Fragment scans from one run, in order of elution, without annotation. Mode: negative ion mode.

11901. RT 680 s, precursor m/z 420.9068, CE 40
{78.958, 18},{110.984, 5},{120.961, 7},{148.956, 21},{152.995, 21},{167.011, 4},{185.021, 3},{216.943, 7},{218.822, 4},{218.861, 2},
{222.840, 1},{224.839, 3},{253.186, 3},{253.217, 100},{253.248, 3},{284.931, 12},{352.256, 2},{381.797, 1}

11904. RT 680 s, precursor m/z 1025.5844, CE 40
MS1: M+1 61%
{78.958, 70},{96.968, 6},{112.984, 3},{122.000, 2},{140.011, 2},{146.960, 2},{150.979, 3},{152.995, 100},{171.005, 2},{174.955, 5},
{253.217, 3},{267.233, 59},{268.237, 2},{421.237, 2},{560.299, 26},{603.344, 2},{993.570, 3},{1025.586, 35}

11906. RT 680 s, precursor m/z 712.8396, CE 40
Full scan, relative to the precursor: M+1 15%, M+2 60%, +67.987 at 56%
{71.088, 5},{78.958, 7},{146.960, 42},{152.995, 5},{174.955, 100},{267.232, 7},{280.895, 5},{304.914, 68},{372.903, 20},{378.712, 5},
{440.892, 9},{551.364, 5}

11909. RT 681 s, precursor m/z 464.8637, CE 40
{78.958, 12},{90.932, 2},{100.932, 2},{115.919, 5},{130.943, 4},{140.010, 3},{146.922, 1},{174.954, 1},{196.037, 5},{214.048, 1},
{218.263, 7},{248.901, 2},{260.901, 5},{267.233, 100},{267.261, 2},{268.236, 8},{328.889, 2},{397.244, 1}

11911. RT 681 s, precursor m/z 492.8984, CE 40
{78.958, 39},{96.968, 4},{129.853, 2},{130.983, 3},{146.960, 7},{152.995, 58},{158.978, 5},{171.005, 4},{174.955, 9},{196.037, 7},
{227.201, 100},{228.205, 12},{256.238, 2},{267.233, 91},{268.237, 10},{288.937, 16},{295.264, 12},{424.248, 6}

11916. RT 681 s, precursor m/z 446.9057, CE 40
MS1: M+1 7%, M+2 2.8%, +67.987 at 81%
{118.965, 4},{130.966, 1},{146.960, 51},{160.976, 1},{174.955, 100},{242.943, 46},{310.931, 8}

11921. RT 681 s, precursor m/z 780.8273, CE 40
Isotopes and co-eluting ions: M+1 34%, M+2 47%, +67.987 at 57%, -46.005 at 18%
{118.965, 7},{146.961, 48},{174.955, 100},{221.196, 27},{247.914, 6},{253.762, 6},{266.980, 6},{267.233, 6},{304.914, 53},{347.427, 6},
{366.701, 6},{372.903, 25},{440.889, 31},{707.457, 6}

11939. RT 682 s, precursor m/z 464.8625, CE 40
{78.958, 12},{100.932, 3},{115.919, 7},{130.943, 4},{140.011, 4},{146.922, 2},{174.955, 2},{192.928, 1},{196.037, 5},{214.047, 2},
{218.050, 9},{230.891, 2},{248.901, 3},{260.901, 7},{267.233, 100},{267.260, 2},{268.236, 9},{328.890, 2}

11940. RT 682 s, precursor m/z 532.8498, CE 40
{78.958, 15},{90.932, 6},{100.932, 13},{115.919, 30},{130.943, 22},{146.960, 7},{152.995, 12},{174.954, 6},{196.038, 8},{227.201, 9},
{230.891, 6},{248.902, 20},{260.900, 27},{267.233, 100},{268.237, 17},{328.889, 26},{464.278, 50},{465.283, 9}

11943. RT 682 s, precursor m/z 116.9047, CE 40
{99.925, 100},{100.925, 25},{101.923, 3}

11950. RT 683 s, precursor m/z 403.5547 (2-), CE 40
{78.958, 100},{96.968, 6},{100.932, 15},{115.919, 45},{116.919, 3},{130.943, 68},{131.943, 6},{134.046, 37},{152.994, 6},{158.924, 9},
{198.931, 20},{220.284, 12},{267.233, 46},{272.956, 4},{336.028, 5},{382.552, 5},{403.556, 10},{728.154, 6}

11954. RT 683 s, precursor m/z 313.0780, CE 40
{55.006, 8},{71.998, 7},{74.990, 36},{91.021, 100},{100.932, 21},{115.919, 64},{118.965, 9},{120.139, 7},{130.943, 32},{144.990, 9},
{146.960, 34},{148.955, 11},{174.955, 33},{176.962, 40},{252.991, 8},{293.003, 9}

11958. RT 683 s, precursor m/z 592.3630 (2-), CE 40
{110.304, 3},{113.114, 3},{146.960, 10},{152.995, 60},{154.968, 3},{170.517, 3},{174.955, 20},{218.498, 28},{267.233, 13},{279.232, 100},
{280.237, 11},{295.264, 26},{296.267, 56},{304.914, 6},{415.227, 12},{461.248, 5},{524.307, 53},{905.487, 6}

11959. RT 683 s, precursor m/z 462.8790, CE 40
{78.958, 22},{113.925, 17},{146.936, 20},{146.960, 30},{152.995, 17},{165.205, 17},{174.955, 63},{190.927, 27},{220.043, 100},{222.773, 14},
{227.201, 49},{242.943, 30},{267.233, 59},{295.264, 31},{395.219, 25}

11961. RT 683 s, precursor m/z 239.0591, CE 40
{74.990, 4},{91.021, 9},{99.006, 2},{102.956, 69},{112.984, 4},{206.996, 2},{213.949, 2},{223.002, 3},{223.028, 100},{224.029, 4}

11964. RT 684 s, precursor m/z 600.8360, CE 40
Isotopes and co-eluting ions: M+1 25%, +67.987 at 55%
{78.958, 94},{100.933, 25},{115.919, 76},{130.942, 48},{152.994, 100},{174.955, 63},{187.990, 20},{230.891, 22},{248.901, 55},{260.901, 73},
{267.233, 94},{279.232, 100},{295.228, 27},{328.887, 95},{396.878, 21},{464.278, 56},{536.670, 20},{588.207, 19}

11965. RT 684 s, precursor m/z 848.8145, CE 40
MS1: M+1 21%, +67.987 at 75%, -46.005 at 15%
{64.918, 4},{113.131, 5},{146.960, 46},{174.955, 100},{219.214, 38},{304.913, 58},{372.900, 23},{440.889, 35},{508.874, 12},{745.438, 6}

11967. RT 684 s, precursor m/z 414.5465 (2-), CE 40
{78.958, 92},{96.468, 7},{115.920, 8},{120.961, 13},{148.956, 41},{164.927, 9},{174.954, 16},{218.837, 7},{218.882, 14},{222.923, 7},
{224.829, 12},{224.852, 9},{250.921, 19},{267.311, 9},{278.915, 100},{310.759, 8},{346.899, 8},{651.249, 7}

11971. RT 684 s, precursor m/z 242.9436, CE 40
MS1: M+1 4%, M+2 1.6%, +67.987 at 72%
{118.965, 17},{146.932, 1},{146.960, 76},{160.975, 3},{174.919, 1},{174.955, 100}

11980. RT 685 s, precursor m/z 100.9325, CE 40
{68.997, 1},{83.930, 1},{86.000, 3},{100.932, 100}

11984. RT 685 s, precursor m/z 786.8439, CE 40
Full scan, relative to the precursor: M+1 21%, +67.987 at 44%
{78.958, 5},{91.051, 4},{117.059, 3},{146.960, 37},{174.955, 100},{242.943, 25},{304.914, 4},{310.931, 22},{378.917, 31},{446.906, 7},
{621.433, 4}

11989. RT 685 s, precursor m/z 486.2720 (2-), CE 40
{78.958, 35},{99.326, 17},{100.162, 18},{112.550, 17},{146.960, 24},{152.995, 65},{174.955, 59},{218.292, 37},{218.333, 63},{218.378, 21},
{224.842, 42},{227.201, 100},{254.588, 19},{255.233, 74},{486.268, 38},{618.045, 19}

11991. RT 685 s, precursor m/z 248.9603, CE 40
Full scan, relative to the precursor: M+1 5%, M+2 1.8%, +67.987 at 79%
{112.984, 100},{180.973, 3},{218.276, 3}

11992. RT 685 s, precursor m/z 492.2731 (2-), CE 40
{78.958, 24},{146.960, 6},{152.995, 44},{158.977, 10},{174.955, 19},{196.037, 6},{217.857, 25},{217.884, 12},{227.201, 85},{228.204, 6},
{267.233, 100},{268.236, 5},{288.936, 27},{295.263, 14},{424.248, 11},{492.267, 43},{717.318, 10},{757.348, 9}

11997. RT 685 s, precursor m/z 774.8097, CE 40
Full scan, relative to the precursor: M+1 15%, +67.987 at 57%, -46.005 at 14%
{78.958, 5},{111.889, 6},{146.960, 56},{174.955, 100},{184.788, 6},{218.748, 51},{229.743, 5},{304.914, 73},{434.871, 47},{502.862, 23},
{623.143, 6}

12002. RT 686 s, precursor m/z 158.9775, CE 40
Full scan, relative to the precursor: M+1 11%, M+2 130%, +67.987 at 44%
{70.998, 5},{86.993, 13},{99.925, 4},{102.988, 39},{103.988, 2},{114.987, 6},{115.919, 3},{117.004, 1},{130.983, 100},{131.007, 2},
{131.983, 4},{144.998, 3},{158.977, 6}

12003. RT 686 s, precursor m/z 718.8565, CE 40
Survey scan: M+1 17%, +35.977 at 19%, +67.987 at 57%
{64.051, 3},{78.958, 4},{146.960, 33},{152.995, 3},{174.955, 100},{199.887, 2},{242.944, 31},{310.004, 2},{310.931, 27},{378.918, 18},
{446.911, 4},{553.019, 3}

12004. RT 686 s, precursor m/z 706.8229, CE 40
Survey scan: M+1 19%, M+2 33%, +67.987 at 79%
{118.965, 3},{146.960, 49},{152.995, 3},{160.976, 3},{174.955, 100},{267.234, 4},{298.880, 3},{304.914, 61},{311.272, 3},{434.871, 73},
{458.189, 3},{502.859, 13}

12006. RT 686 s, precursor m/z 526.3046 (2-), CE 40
{78.958, 32},{146.961, 14},{152.995, 88},{174.955, 40},{191.945, 14},{217.644, 57},{217.670, 39},{253.215, 17},{267.233, 100},{281.249, 11},
{295.263, 97},{296.267, 19},{321.902, 15},{332.858, 13},{360.848, 10},{390.861, 23},{526.304, 59},{757.349, 18}

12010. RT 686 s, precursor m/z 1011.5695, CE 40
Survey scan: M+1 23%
{78.958, 64},{96.969, 5},{135.927, 4},{146.960, 6},{152.995, 100},{171.005, 4},{174.956, 14},{196.768, 4},{253.217, 29},{267.233, 22},
{286.277, 4},{304.914, 5},{310.926, 3},{330.912, 4},{405.710, 4},{546.285, 15},{560.294, 16},{1011.569, 30}

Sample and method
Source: Edwardsiella tarda
Acquired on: Agilent 6470A
Material: Bacterial cells
Treatment: exogenous L-arginine
Time: 5 h
Medium: M9 minimal medium
Strain: ATCC 15947
Sample: sample source: Wild-type
Project: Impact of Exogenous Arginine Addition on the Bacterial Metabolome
